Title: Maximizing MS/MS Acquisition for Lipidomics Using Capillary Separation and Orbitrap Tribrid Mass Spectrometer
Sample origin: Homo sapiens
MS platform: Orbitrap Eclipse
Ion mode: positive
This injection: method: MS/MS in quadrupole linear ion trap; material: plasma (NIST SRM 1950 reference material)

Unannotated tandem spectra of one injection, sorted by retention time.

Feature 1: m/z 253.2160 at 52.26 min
{56.9720, 67}; {69.0930, 30}
{80.9871, 34}; {95.0941, 35}
{99.0001, 100}; {123.1500, 24}
{141.0670, 54}; {179.0291, 51}
{197.1671, 80}; {235.2440, 33}

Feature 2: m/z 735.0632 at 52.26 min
{74.0230, 22}; {88.0691, 30}
{102.1331, 100}; {183.9841, 28}
{382.7650, 15}; {424.8540, 15}
{466.8980, 21}; {508.6551, 16}
{523.9360, 46}; {550.8710, 48}

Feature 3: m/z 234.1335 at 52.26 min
{56.9621, 85}; {81.0501, 5}
{95.0880, 4}; {109.0551, 4}
{118.0751, 9}; {123.0280, 7}
{147.1530, 3}; {174.9660, 3}
{179.1371, 100}; {217.1861, 6}

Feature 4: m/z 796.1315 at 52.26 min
{95.1210, 40}; {103.1201, 79}
{122.9561, 30}; {183.9810, 100}
{355.0690, 33}; {471.9361, 33}
{556.0090, 28}; {556.6380, 28}
{612.4600, 31}; {666.8770, 27}

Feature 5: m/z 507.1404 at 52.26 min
{102.1080, 12}; {123.0690, 75}
{123.9790, 69}; {157.1730, 13}
{353.6971, 55}; {367.8340, 21}
{381.7200, 100}; {382.2450, 18}
{412.1430, 20}; {423.9411, 42}

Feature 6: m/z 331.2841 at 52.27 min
{54.8970, 12}; {56.9950, 25}
{71.0951, 17}; {81.0110, 13}
{95.1071, 11}; {98.9580, 100}
{148.9841, 15}; {228.9081, 44}
{270.9500, 37}; {313.2160, 13}

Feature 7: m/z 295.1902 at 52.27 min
{56.9481, 5}; {72.9940, 20}
{75.0130, 1}; {91.0301, 22}
{221.1650, 2}; {225.0591, 100}
{226.9940, 14}; {229.0650, 2}
{249.1460, 2}; {277.1511, 2}

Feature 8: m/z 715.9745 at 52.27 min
{383.8711, 42}; {399.6540, 45}
{425.7180, 97}; {467.7400, 67}
{482.8920, 53}; {509.9170, 100}
{513.8130, 36}; {541.9221, 37}
{577.8560, 62}; {697.3220, 42}

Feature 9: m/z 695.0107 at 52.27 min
{148.9291, 40}; {167.0260, 25}
{221.0650, 53}; {224.9840, 98}
{227.1250, 25}; {239.0201, 100}
{295.1760, 54}; {298.9521, 50}
{369.0290, 66}; {556.0460, 43}

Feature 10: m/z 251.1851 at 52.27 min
{57.0240, 38}; {58.9461, 61}
{59.9400, 26}; {69.0510, 11}
{102.0950, 100}; {148.9720, 16}
{192.1671, 15}; {196.1430, 34}
{234.1970, 28}; {235.1090, 69}

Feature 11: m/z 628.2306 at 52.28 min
{221.0550, 82}; {223.0410, 100}
{225.0910, 71}; {226.9620, 58}
{238.9580, 95}; {240.0801, 53}
{241.0831, 65}; {285.0301, 56}
{297.1180, 98}; {355.0590, 70}

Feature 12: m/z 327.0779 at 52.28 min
{56.9321, 6}; {72.9790, 14}
{91.0780, 10}; {98.9400, 14}
{221.0430, 97}; {225.0270, 38}
{227.1350, 5}; {234.0851, 6}
{238.2920, 8}; {239.0880, 100}

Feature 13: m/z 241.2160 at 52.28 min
{54.9710, 66}; {56.8951, 93}
{69.0441, 100}; {73.0340, 46}
{81.0211, 33}; {83.0150, 74}
{96.9740, 44}; {104.9430, 55}
{111.0760, 34}; {223.0231, 69}

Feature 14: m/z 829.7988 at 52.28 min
{71.0211, 6}; {183.9700, 35}
{524.5850, 20}; {570.1281, 7}
{570.5150, 56}; {570.9091, 18}
{571.6550, 100}; {625.5190, 9}
{647.4210, 42}; {771.2281, 7}

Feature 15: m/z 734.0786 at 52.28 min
{88.0920, 15}; {102.1080, 100}
{183.9991, 39}; {433.6570, 9}
{481.4791, 8}; {507.8960, 13}
{510.7600, 9}; {522.6770, 15}
{549.9270, 36}; {582.1720, 9}

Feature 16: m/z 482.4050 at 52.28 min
{57.0350, 27}; {88.9910, 66}
{101.0320, 28}; {109.0360, 17}
{133.0510, 52}; {142.1160, 28}
{283.1150, 100}; {392.9920, 24}
{408.8260, 17}; {428.0891, 25}

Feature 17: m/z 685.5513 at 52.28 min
{87.9421, 6}; {225.1140, 10}
{285.0960, 5}; {341.3641, 6}
{359.0620, 23}; {359.8840, 24}
{428.6880, 7}; {429.0650, 14}
{570.5681, 100}; {625.5680, 5}

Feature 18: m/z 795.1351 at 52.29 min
{102.1040, 100}; {103.1151, 13}
{184.0110, 5}; {425.8600, 5}
{467.9801, 6}; {509.9550, 8}
{524.8351, 9}; {552.0340, 29}
{556.8680, 9}; {583.9171, 7}

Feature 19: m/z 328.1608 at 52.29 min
{56.9421, 10}; {70.9780, 7}
{72.9210, 6}; {90.9560, 6}
{99.0170, 15}; {221.0771, 72}
{225.0010, 38}; {234.0111, 6}
{239.0150, 100}; {244.0751, 7}

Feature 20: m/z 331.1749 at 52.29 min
{54.9400, 9}; {56.9501, 15}
{71.0261, 15}; {83.0530, 9}
{95.0451, 10}; {99.0350, 100}
{229.0291, 33}; {270.8820, 10}
{271.2370, 17}; {313.2420, 11}

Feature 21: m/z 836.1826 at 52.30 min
{73.0280, 21}; {184.0570, 100}
{300.8420, 34}; {354.9790, 60}
{356.8231, 58}; {357.2280, 26}
{358.0800, 21}; {360.9180, 24}
{550.8700, 29}; {582.8660, 31}

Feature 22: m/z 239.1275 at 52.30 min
{56.9340, 18}; {73.0261, 20}
{89.0180, 15}; {91.0751, 66}
{95.0790, 11}; {97.0751, 8}
{102.0151, 68}; {105.0960, 26}
{179.1160, 7}; {221.0760, 100}

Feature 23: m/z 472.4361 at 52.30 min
{102.1111, 100}; {110.9070, 18}
{131.9031, 11}; {141.1001, 17}
{151.0311, 12}; {231.0891, 13}
{356.9730, 22}; {374.7641, 12}
{384.8060, 24}; {399.1110, 18}

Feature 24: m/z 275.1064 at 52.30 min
{57.0241, 48}; {82.9960, 20}
{105.0061, 100}; {121.1591, 24}
{135.1490, 20}; {149.0790, 24}
{197.0251, 79}; {215.0221, 22}
{233.0000, 19}; {257.0020, 38}

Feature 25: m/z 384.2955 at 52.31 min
{56.9720, 32}; {58.9831, 100}
{69.0020, 19}; {71.0730, 23}
{88.0420, 26}; {117.0430, 20}
{213.9490, 16}; {338.1850, 23}
{356.1900, 19}; {356.9050, 44}

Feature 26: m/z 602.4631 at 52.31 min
{95.0870, 19}; {102.1210, 100}
{265.1280, 7}; {399.0730, 8}
{412.6860, 8}; {413.0320, 11}
{469.8420, 15}; {497.0481, 16}
{511.7450, 11}; {567.3940, 14}

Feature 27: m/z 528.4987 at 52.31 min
{86.0200, 3}; {102.1100, 100}
{103.1111, 23}; {104.1310, 20}
{184.0511, 25}; {283.8771, 1}
{403.9360, 2}; {476.0180, 3}
{511.4780, 4}; {512.3260, 1}

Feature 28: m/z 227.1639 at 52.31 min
{55.0061, 100}; {56.9911, 2}
{71.0240, 2}; {72.9520, 21}
{83.0760, 48}; {95.0130, 2}
{100.1101, 2}; {107.0750, 2}
{121.0451, 2}; {209.1521, 2}

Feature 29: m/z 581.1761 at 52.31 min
{123.0671, 32}; {197.0010, 72}
{198.1150, 24}; {353.9741, 24}
{381.9090, 57}; {411.1790, 32}
{412.1960, 69}; {423.9340, 69}
{465.8141, 100}; {508.0540, 65}

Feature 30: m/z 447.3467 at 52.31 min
{57.0420, 33}; {71.0470, 21}
{90.9920, 38}; {102.0360, 25}
{148.9641, 100}; {149.9481, 41}
{341.8321, 22}; {359.9281, 30}
{361.2401, 27}; {362.0090, 35}

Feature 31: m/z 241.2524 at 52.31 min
{54.9311, 44}; {56.9880, 100}
{68.9450, 44}; {72.8760, 36}
{82.9721, 58}; {97.0960, 39}
{102.1150, 77}; {109.1110, 40}
{121.0420, 41}; {213.0170, 43}

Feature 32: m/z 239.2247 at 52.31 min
{44.9260, 30}; {56.9891, 17}
{73.0720, 44}; {81.0580, 10}
{89.0150, 25}; {91.0491, 52}
{102.1280, 78}; {104.9930, 17}
{132.9971, 10}; {221.0621, 100}

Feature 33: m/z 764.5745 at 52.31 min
{85.1100, 3}; {88.0531, 5}
{102.0441, 27}; {103.0630, 10}
{124.9151, 8}; {184.0820, 100}
{264.2650, 4}; {356.3400, 3}
{562.3430, 3}; {679.7130, 7}

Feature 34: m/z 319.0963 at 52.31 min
{74.9100, 14}; {98.9790, 100}
{105.0900, 11}; {121.0270, 61}
{149.1350, 17}; {218.7680, 10}
{224.9980, 19}; {240.9411, 15}
{301.3000, 12}; {308.9240, 9}

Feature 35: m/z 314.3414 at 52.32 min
{54.9901, 35}; {57.0270, 8}
{80.9991, 19}; {91.0950, 100}
{92.0611, 53}; {99.0730, 4}
{149.0180, 39}; {150.0140, 29}
{225.0930, 43}; {226.0040, 5}

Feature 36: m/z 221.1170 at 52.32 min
{57.0240, 4}; {73.0730, 89}
{74.0110, 49}; {87.0460, 8}
{88.0640, 7}; {90.9810, 100}
{92.0350, 46}; {161.8901, 5}
{166.0001, 9}; {207.9170, 5}

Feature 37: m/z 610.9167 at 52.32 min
{73.0640, 12}; {239.2301, 19}
{240.0310, 24}; {286.0530, 22}
{298.9041, 38}; {355.1130, 67}
{356.0351, 100}; {384.9350, 15}
{468.8451, 14}; {510.8030, 26}

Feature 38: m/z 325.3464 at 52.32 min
{56.9261, 100}; {69.0180, 45}
{71.0530, 36}; {83.0361, 23}
{85.1120, 27}; {94.9680, 19}
{97.1051, 25}; {111.0650, 24}
{209.2271, 19}; {237.2210, 19}

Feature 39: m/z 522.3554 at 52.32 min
{88.0920, 17}; {89.0680, 9}
{101.9560, 9}; {103.0251, 7}
{103.9611, 64}; {183.9971, 100}
{216.0651, 4}; {220.2041, 6}
{419.0250, 8}; {504.3390, 12}

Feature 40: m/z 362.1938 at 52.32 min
{85.0291, 24}; {88.0911, 100}
{102.1210, 53}; {129.0300, 27}
{205.2610, 18}; {232.0710, 19}
{274.0120, 23}; {292.1641, 21}
{320.0460, 55}; {345.3291, 47}

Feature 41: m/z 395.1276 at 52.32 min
{57.0050, 11}; {85.0090, 8}
{98.8561, 14}; {111.0651, 9}
{121.0931, 28}; {196.9521, 33}
{225.1670, 20}; {352.6691, 10}
{360.1880, 8}; {395.1300, 100}

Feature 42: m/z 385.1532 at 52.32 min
{70.9900, 18}; {101.0860, 19}
{111.0970, 62}; {129.0201, 100}
{146.9440, 47}; {225.1150, 13}
{226.8970, 13}; {228.0010, 18}
{285.0010, 21}; {355.2270, 18}

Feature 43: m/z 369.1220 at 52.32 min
{72.9510, 70}; {91.1030, 70}
{101.0530, 36}; {111.0330, 57}
{129.0470, 63}; {146.9380, 27}
{284.9670, 38}; {285.9230, 94}
{355.9920, 77}; {357.7540, 100}

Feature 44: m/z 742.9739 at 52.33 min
{411.6541, 32}; {426.7760, 19}
{453.7721, 37}; {468.6740, 24}
{495.6530, 36}; {496.0100, 17}
{510.8010, 74}; {537.9401, 100}
{577.8420, 19}; {619.8411, 77}

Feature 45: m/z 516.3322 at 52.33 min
{88.0490, 23}; {101.0981, 2}
{102.0650, 100}; {103.1101, 4}
{119.0530, 9}; {135.1140, 4}
{327.1910, 6}; {355.2751, 13}
{422.1060, 3}; {499.4011, 2}

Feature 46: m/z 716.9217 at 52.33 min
{384.7151, 40}; {427.9290, 93}
{441.8630, 46}; {468.8300, 42}
{469.7401, 100}; {484.7770, 63}
{512.0400, 59}; {522.9501, 54}
{579.9910, 52}; {607.0440, 56}

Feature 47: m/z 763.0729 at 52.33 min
{88.0330, 100}; {184.0351, 37}
{184.9331, 58}; {248.8890, 16}
{286.3151, 60}; {302.1601, 18}
{577.9040, 22}; {625.6560, 21}
{702.0720, 22}; {754.5100, 18}

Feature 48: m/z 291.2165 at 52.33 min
{56.8970, 24}; {69.0870, 8}
{101.0770, 7}; {105.1130, 13}
{115.1020, 9}; {121.0011, 100}
{151.1281, 11}; {179.0731, 9}
{197.0081, 52}; {273.2021, 8}

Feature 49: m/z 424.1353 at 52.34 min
{83.0090, 9}; {88.1110, 16}
{94.9541, 8}; {99.0591, 100}
{102.0160, 26}; {133.0220, 18}
{239.1691, 9}; {353.3061, 9}
{353.8890, 26}; {381.8330, 21}

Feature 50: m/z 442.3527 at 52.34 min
{59.9480, 9}; {88.0350, 100}
{99.1210, 24}; {99.9150, 11}
{117.0900, 7}; {285.0710, 8}
{352.9320, 9}; {353.2410, 7}
{356.6701, 13}; {373.0820, 6}

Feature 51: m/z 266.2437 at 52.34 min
{56.9630, 89}; {67.0121, 40}
{83.0540, 43}; {92.9860, 39}
{95.0530, 46}; {97.0950, 49}
{101.0650, 60}; {115.1131, 100}
{224.1820, 79}; {248.1641, 59}

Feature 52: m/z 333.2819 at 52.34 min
{57.0400, 32}; {80.9250, 34}
{87.9870, 33}; {97.0330, 54}
{98.9740, 43}; {119.0480, 39}
{133.0320, 78}; {147.1000, 32}
{196.9760, 100}; {315.3240, 36}

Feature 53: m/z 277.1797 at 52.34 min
{57.0050, 51}; {57.9280, 38}
{90.9480, 36}; {148.9651, 28}
{157.8670, 29}; {162.1111, 24}
{178.0811, 29}; {217.8680, 40}
{222.0570, 24}; {236.0860, 100}

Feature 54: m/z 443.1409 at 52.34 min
{56.9181, 7}; {71.0511, 11}
{121.0831, 5}; {139.0851, 14}
{185.1051, 22}; {203.0961, 100}
{221.0790, 3}; {239.0360, 3}
{240.0591, 3}; {373.8570, 3}

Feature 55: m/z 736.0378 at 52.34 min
{74.0100, 14}; {88.0220, 24}
{102.0590, 100}; {356.1081, 7}
{425.9600, 12}; {467.8101, 10}
{482.8811, 6}; {509.8600, 9}
{524.8120, 5}; {551.9681, 34}

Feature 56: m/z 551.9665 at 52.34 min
{221.0791, 25}; {223.0390, 19}
{239.0401, 30}; {241.1000, 21}
{355.6830, 15}; {383.7460, 100}
{425.6900, 38}; {426.0420, 26}
{467.8550, 46}; {509.9210, 19}

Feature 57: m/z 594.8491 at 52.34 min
{356.6521, 94}; {386.7921, 44}
{400.9070, 96}; {428.9600, 68}
{442.9770, 100}; {443.5431, 45}
{471.0760, 51}; {485.7610, 65}
{512.8381, 47}; {513.5890, 46}

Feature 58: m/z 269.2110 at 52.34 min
{54.9791, 33}; {57.0220, 14}
{69.0130, 7}; {81.0270, 4}
{83.0940, 6}; {95.0360, 3}
{97.0470, 4}; {99.1291, 100}
{111.1220, 3}; {241.1741, 3}

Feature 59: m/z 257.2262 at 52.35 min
{54.9870, 38}; {57.0240, 100}
{68.9201, 63}; {70.9660, 65}
{82.9610, 31}; {94.9930, 52}
{142.0660, 43}; {144.9320, 34}
{197.1170, 29}; {201.0291, 48}

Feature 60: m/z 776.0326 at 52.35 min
{384.7631, 56}; {426.8910, 70}
{468.8911, 85}; {483.8791, 32}
{510.9370, 100}; {514.8060, 64}
{542.8340, 60}; {578.9480, 65}
{606.0470, 38}; {716.0200, 49}

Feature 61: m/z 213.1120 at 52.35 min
{54.9521, 79}; {68.9920, 100}
{83.0201, 34}; {95.0280, 33}
{97.0700, 48}; {99.1130, 70}
{121.0510, 37}; {126.0360, 50}
{141.0961, 57}; {157.0220, 50}

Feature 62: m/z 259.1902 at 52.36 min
{54.9200, 76}; {99.1221, 60}
{101.0240, 48}; {111.1091, 52}
{123.1060, 100}; {128.9680, 75}
{147.0650, 45}; {175.0561, 52}
{199.0720, 56}; {241.0220, 63}

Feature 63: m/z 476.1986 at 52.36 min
{88.0680, 100}; {142.0501, 95}
{149.0271, 52}; {223.0330, 79}
{226.8100, 50}; {227.1210, 53}
{241.0310, 67}; {298.0511, 91}
{371.8880, 63}; {372.2890, 72}

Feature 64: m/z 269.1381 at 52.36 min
{54.9460, 35}; {55.9681, 13}
{57.0210, 34}; {71.0440, 24}
{82.9610, 6}; {85.1051, 8}
{98.9960, 100}; {99.9341, 50}
{168.0911, 6}; {170.9931, 7}

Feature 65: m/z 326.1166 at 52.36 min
{56.9540, 6}; {59.0380, 27}
{88.1241, 5}; {120.9800, 8}
{183.0300, 8}; {241.9510, 100}
{284.0370, 9}; {308.3380, 3}
{309.2370, 3}; {326.1130, 17}

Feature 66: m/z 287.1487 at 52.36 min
{54.9790, 19}; {56.9351, 24}
{69.0220, 42}; {81.0920, 17}
{98.9940, 100}; {111.0750, 31}
{117.0760, 15}; {123.0501, 17}
{161.0090, 16}; {269.1740, 27}

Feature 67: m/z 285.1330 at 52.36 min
{56.9831, 47}; {68.9770, 34}
{71.0370, 41}; {88.1060, 49}
{89.0881, 50}; {99.0230, 83}
{142.0790, 93}; {143.0691, 100}
{143.9700, 97}; {268.9401, 79}

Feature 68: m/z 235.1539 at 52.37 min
{57.0261, 100}; {95.1140, 5}
{100.9801, 4}; {109.0031, 4}
{118.1210, 10}; {123.0120, 7}
{161.0481, 4}; {175.0880, 5}
{179.0701, 84}; {217.1341, 6}

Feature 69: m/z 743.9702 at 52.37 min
{412.7211, 38}; {427.7590, 33}
{454.7620, 37}; {469.9771, 27}
{496.7920, 39}; {511.8500, 90}
{525.8380, 16}; {538.9390, 94}
{578.8260, 17}; {620.8600, 100}

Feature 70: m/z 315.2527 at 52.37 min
{54.9790, 50}; {57.0260, 36}
{81.0170, 47}; {91.0900, 81}
{92.1120, 38}; {121.0820, 59}
{139.0840, 77}; {148.9850, 62}
{203.2030, 100}; {226.1071, 39}

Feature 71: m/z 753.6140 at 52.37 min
{86.0720, 4}; {104.0660, 2}
{109.0641, 2}; {184.0280, 100}
{185.0670, 36}; {186.0571, 15}
{313.3400, 2}; {550.8450, 2}
{564.0231, 2}; {710.2370, 2}

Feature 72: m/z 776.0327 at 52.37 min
{102.0670, 100}; {386.7910, 25}
{428.7860, 75}; {471.1920, 33}
{512.8890, 86}; {516.8730, 41}
{528.8140, 38}; {544.8010, 36}
{580.9510, 79}; {607.8230, 41}

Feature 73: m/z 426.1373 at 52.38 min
{58.9471, 9}; {100.9491, 29}
{228.9610, 27}; {271.1071, 12}
{348.8830, 8}; {354.9711, 7}
{355.9110, 100}; {370.1300, 13}
{383.7880, 34}; {409.2050, 9}

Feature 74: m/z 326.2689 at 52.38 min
{56.9650, 18}; {58.9880, 66}
{71.0710, 10}; {85.0800, 14}
{88.9690, 12}; {121.0800, 8}
{164.8940, 9}; {182.9830, 11}
{241.9980, 100}; {284.0480, 11}

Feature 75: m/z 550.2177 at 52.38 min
{221.1060, 6}; {239.1221, 9}
{240.1620, 10}; {241.1620, 5}
{356.9120, 18}; {384.8090, 100}
{426.8311, 62}; {468.8140, 43}
{510.7480, 7}; {511.0870, 10}

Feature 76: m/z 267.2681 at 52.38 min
{56.9431, 100}; {68.9500, 43}
{95.1040, 33}; {97.0500, 35}
{99.0010, 23}; {107.0501, 27}
{109.1121, 38}; {121.1030, 27}
{123.0530, 26}; {133.0240, 31}

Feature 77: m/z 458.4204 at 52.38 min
{88.1150, 100}; {102.0400, 31}
{103.1170, 20}; {109.0591, 15}
{121.1491, 17}; {127.0650, 47}
{198.8330, 18}; {228.1400, 15}
{243.0810, 16}; {315.0421, 16}

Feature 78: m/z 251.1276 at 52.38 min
{57.0591, 14}; {58.9561, 100}
{95.0800, 11}; {98.9481, 23}
{105.0930, 4}; {120.0560, 10}
{121.1391, 4}; {148.9510, 25}
{152.9911, 8}; {233.1630, 9}

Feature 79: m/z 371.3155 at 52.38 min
{72.9380, 75}; {91.0190, 58}
{93.1081, 26}; {271.1530, 17}
{285.0320, 37}; {286.9360, 100}
{301.0041, 19}; {355.0310, 29}
{357.2040, 52}; {359.6930, 22}

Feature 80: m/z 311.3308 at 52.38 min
{56.9841, 10}; {70.9880, 4}
{73.0061, 18}; {85.0130, 3}
{91.0030, 19}; {95.0340, 4}
{221.0800, 77}; {225.0141, 45}
{227.0300, 8}; {239.0520, 100}

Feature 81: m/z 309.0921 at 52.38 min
{56.9050, 11}; {58.9881, 100}
{69.0570, 5}; {85.0651, 3}
{95.1280, 4}; {112.9710, 3}
{117.0880, 8}; {123.0530, 28}
{213.2100, 3}; {266.9740, 3}

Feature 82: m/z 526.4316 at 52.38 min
{88.9980, 100}; {102.1040, 76}
{133.0520, 90}; {184.2310, 38}
{326.9820, 77}; {327.3250, 26}
{385.2090, 25}; {400.1901, 24}
{400.8441, 50}; {493.0740, 30}

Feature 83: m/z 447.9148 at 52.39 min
{72.9841, 25}; {91.0181, 27}
{99.0900, 100}; {148.9991, 20}
{150.1050, 15}; {208.9030, 34}
{210.8410, 30}; {318.8760, 12}
{360.9670, 31}; {361.9840, 67}

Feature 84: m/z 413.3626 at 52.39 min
{56.9950, 19}; {71.0540, 15}
{85.0930, 25}; {86.9990, 19}
{101.0770, 13}; {102.1200, 100}
{111.0941, 28}; {129.1080, 11}
{356.0100, 13}; {357.6930, 78}

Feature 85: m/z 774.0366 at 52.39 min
{184.0640, 5}; {295.1570, 5}
{314.3340, 100}; {382.7130, 6}
{424.9000, 8}; {466.9080, 11}
{508.9970, 11}; {512.8950, 6}
{540.8181, 9}; {714.0000, 8}

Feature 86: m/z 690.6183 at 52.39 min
{135.1530, 20}; {146.9840, 17}
{161.2010, 14}; {175.0830, 11}
{233.1391, 8}; {368.9510, 9}
{369.3360, 100}; {548.9850, 15}
{592.5660, 8}; {603.5161, 9}

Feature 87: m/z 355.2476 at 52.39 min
{56.9520, 12}; {73.0660, 73}
{75.0510, 3}; {91.0390, 59}
{221.0430, 4}; {249.1890, 12}
{267.0611, 9}; {268.9830, 19}
{277.1350, 6}; {284.9660, 100}

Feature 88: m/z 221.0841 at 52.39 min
{73.0260, 31}; {75.0180, 9}
{91.0870, 24}; {92.0701, 4}
{93.0000, 13}; {121.0770, 6}
{135.0041, 5}; {148.9740, 100}
{177.0470, 8}; {208.9660, 5}

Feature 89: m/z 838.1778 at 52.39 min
{184.0960, 41}; {248.9250, 21}
{385.7330, 22}; {468.9881, 21}
{510.8840, 60}; {525.8250, 24}
{552.9750, 100}; {553.4430, 19}
{557.7690, 31}; {585.0381, 19}

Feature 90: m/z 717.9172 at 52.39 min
{400.9860, 33}; {428.7300, 72}
{470.8670, 100}; {485.0140, 37}
{485.8130, 34}; {495.7380, 48}
{512.8140, 73}; {523.8911, 87}
{565.7150, 38}; {580.9421, 52}

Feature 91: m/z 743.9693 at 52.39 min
{184.1120, 33}; {413.7580, 31}
{428.6910, 27}; {455.7640, 73}
{470.8611, 30}; {497.9531, 54}
{512.9260, 91}; {539.8010, 61}
{540.1960, 67}; {621.9011, 100}

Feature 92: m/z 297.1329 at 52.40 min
{54.9111, 22}; {56.9891, 17}
{72.9810, 25}; {81.1110, 19}
{90.9991, 26}; {225.0600, 35}
{225.9480, 18}; {226.9841, 100}
{229.0080, 17}; {282.9850, 15}

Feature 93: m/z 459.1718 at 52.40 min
{149.0400, 62}; {167.0270, 67}
{221.0110, 56}; {221.9930, 45}
{225.1130, 76}; {226.0730, 77}
{239.2121, 56}; {299.0870, 39}
{300.0261, 100}; {383.3750, 37}

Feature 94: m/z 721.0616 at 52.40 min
{88.0431, 100}; {384.9360, 7}
{401.9921, 15}; {476.4231, 9}
{487.9030, 7}; {512.0060, 7}
{512.9610, 14}; {563.1430, 7}
{597.6160, 11}; {661.2220, 13}

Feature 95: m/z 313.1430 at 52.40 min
{54.9471, 62}; {56.9680, 36}
{81.0360, 48}; {91.0370, 93}
{92.0350, 44}; {121.0860, 42}
{139.0240, 99}; {149.0161, 72}
{203.0560, 100}; {226.0640, 43}

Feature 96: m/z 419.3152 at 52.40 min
{85.0451, 16}; {102.1040, 19}
{133.0871, 11}; {148.8740, 32}
{149.1910, 13}; {149.9071, 19}
{151.0200, 16}; {171.1540, 69}
{172.1730, 100}; {257.8400, 13}

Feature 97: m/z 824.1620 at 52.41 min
{88.1250, 42}; {399.7820, 28}
{411.3460, 30}; {551.6251, 48}
{552.0100, 100}; {583.8510, 28}
{584.2380, 31}; {675.7130, 34}
{763.3100, 26}; {806.3300, 26}

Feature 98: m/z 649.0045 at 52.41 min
{356.8090, 48}; {397.3700, 30}
{398.7101, 47}; {422.7361, 43}
{440.8300, 53}; {497.8750, 31}
{506.9800, 44}; {521.8441, 30}
{549.1230, 100}; {553.9650, 33}

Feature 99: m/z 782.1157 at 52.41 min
{86.0461, 3}; {184.0220, 100}
{426.7921, 3}; {468.7631, 4}
{483.6550, 3}; {510.8541, 4}
{525.8571, 5}; {526.3040, 3}
{552.9410, 20}; {584.9570, 10}

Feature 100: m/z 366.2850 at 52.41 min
{56.8960, 100}; {58.9440, 37}
{73.9990, 20}; {82.9640, 18}
{88.0510, 92}; {113.9290, 20}
{115.0381, 20}; {157.0880, 34}
{306.1780, 29}; {330.9631, 20}

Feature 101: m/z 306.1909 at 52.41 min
{54.9970, 5}; {56.9050, 5}
{69.0350, 4}; {72.9491, 5}
{88.0981, 47}; {98.9970, 100}
{113.0120, 9}; {175.0861, 8}
{263.9520, 9}; {271.1341, 5}

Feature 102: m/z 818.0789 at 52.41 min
{183.9920, 35}; {356.8070, 44}
{468.8480, 46}; {510.9731, 25}
{523.8591, 15}; {525.9530, 17}
{526.8171, 24}; {552.9270, 100}
{584.8391, 16}; {757.9520, 16}

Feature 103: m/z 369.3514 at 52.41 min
{57.0151, 18}; {71.0031, 24}
{73.0301, 35}; {91.0230, 33}
{101.1050, 49}; {111.0400, 80}
{129.0000, 100}; {147.0480, 46}
{285.0190, 54}; {355.0940, 22}

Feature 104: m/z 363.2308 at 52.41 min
{56.9271, 41}; {59.9360, 5}
{89.0241, 6}; {121.1371, 6}
{148.9240, 100}; {153.0920, 4}
{250.9700, 17}; {265.1580, 4}
{303.2780, 4}; {344.9901, 6}

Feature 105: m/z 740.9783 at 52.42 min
{102.1151, 90}; {184.0780, 75}
{358.9000, 39}; {424.9831, 45}
{466.9710, 100}; {472.5611, 53}
{495.5630, 47}; {508.7170, 57}
{535.9340, 100}; {682.2370, 40}

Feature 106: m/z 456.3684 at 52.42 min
{56.9950, 27}; {74.0840, 100}
{85.0910, 22}; {231.2760, 30}
{356.7551, 58}; {358.7370, 22}
{382.3460, 18}; {395.8670, 16}
{400.9420, 21}; {406.9350, 19}

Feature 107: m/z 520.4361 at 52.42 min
{88.0841, 70}; {104.1150, 51}
{166.8820, 10}; {184.0850, 100}
{264.1990, 19}; {299.0040, 12}
{300.0640, 27}; {415.8841, 11}
{443.0340, 15}; {502.1721, 14}

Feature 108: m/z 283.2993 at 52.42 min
{54.9341, 11}; {57.0680, 3}
{68.9650, 2}; {71.0621, 2}
{83.0440, 1}; {85.0751, 1}
{88.0900, 42}; {97.0760, 1}
{142.0710, 100}; {211.0010, 2}

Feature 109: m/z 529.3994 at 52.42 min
{59.9720, 1}; {88.0741, 2}
{89.0060, 1}; {102.0940, 100}
{123.1541, 2}; {184.0910, 22}
{284.6851, 1}; {479.7740, 2}
{511.3940, 4}; {512.0511, 3}

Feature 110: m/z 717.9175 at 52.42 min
{184.1040, 66}; {401.7191, 46}
{427.7740, 49}; {513.7970, 39}
{523.8571, 50}; {524.7100, 64}
{538.7921, 39}; {553.9310, 47}
{566.8130, 100}; {608.9051, 61}

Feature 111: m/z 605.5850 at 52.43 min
{81.0610, 11}; {83.0630, 10}
{95.1081, 25}; {97.1150, 9}
{265.1671, 12}; {299.3510, 72}
{346.3900, 100}; {568.4600, 9}
{570.4530, 41}; {570.7790, 14}

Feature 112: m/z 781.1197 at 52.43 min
{88.0880, 100}; {102.0230, 22}
{328.0580, 13}; {509.7930, 27}
{524.8021, 17}; {551.9390, 88}
{556.9150, 16}; {583.6550, 18}
{584.1540, 29}; {598.4680, 38}

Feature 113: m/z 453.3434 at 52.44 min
{86.9830, 22}; {100.0571, 23}
{111.1000, 17}; {208.9160, 20}
{210.0640, 15}; {225.8760, 12}
{307.1750, 18}; {326.1310, 19}
{356.6851, 15}; {435.3620, 100}

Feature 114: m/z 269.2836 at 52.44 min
{57.0331, 3}; {69.0890, 4}
{70.9970, 2}; {81.0651, 3}
{83.1070, 3}; {97.0970, 2}
{99.0540, 100}; {109.0760, 2}
{123.0831, 2}; {213.1001, 3}

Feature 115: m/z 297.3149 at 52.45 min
{56.9190, 18}; {73.0170, 28}
{80.9950, 14}; {83.0700, 17}
{90.9970, 26}; {93.1171, 13}
{224.9720, 42}; {225.9740, 22}
{226.9610, 100}; {229.1080, 12}

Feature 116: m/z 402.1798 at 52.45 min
{99.1360, 68}; {100.1091, 26}
{221.1001, 37}; {222.0740, 43}
{225.1120, 70}; {226.0820, 100}
{238.9981, 32}; {239.9971, 57}
{296.2050, 70}; {300.1521, 27}

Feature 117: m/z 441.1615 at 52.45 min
{71.0260, 4}; {88.0030, 4}
{98.9921, 100}; {159.0061, 3}
{352.1510, 35}; {356.2090, 5}
{356.9580, 10}; {370.9500, 4}
{398.7391, 4}; {424.3241, 3}

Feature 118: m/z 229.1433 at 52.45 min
{54.9841, 15}; {56.9011, 11}
{69.0540, 21}; {94.9781, 12}
{100.1021, 100}; {105.0610, 8}
{108.9650, 9}; {114.0000, 16}
{115.0260, 17}; {150.9091, 10}
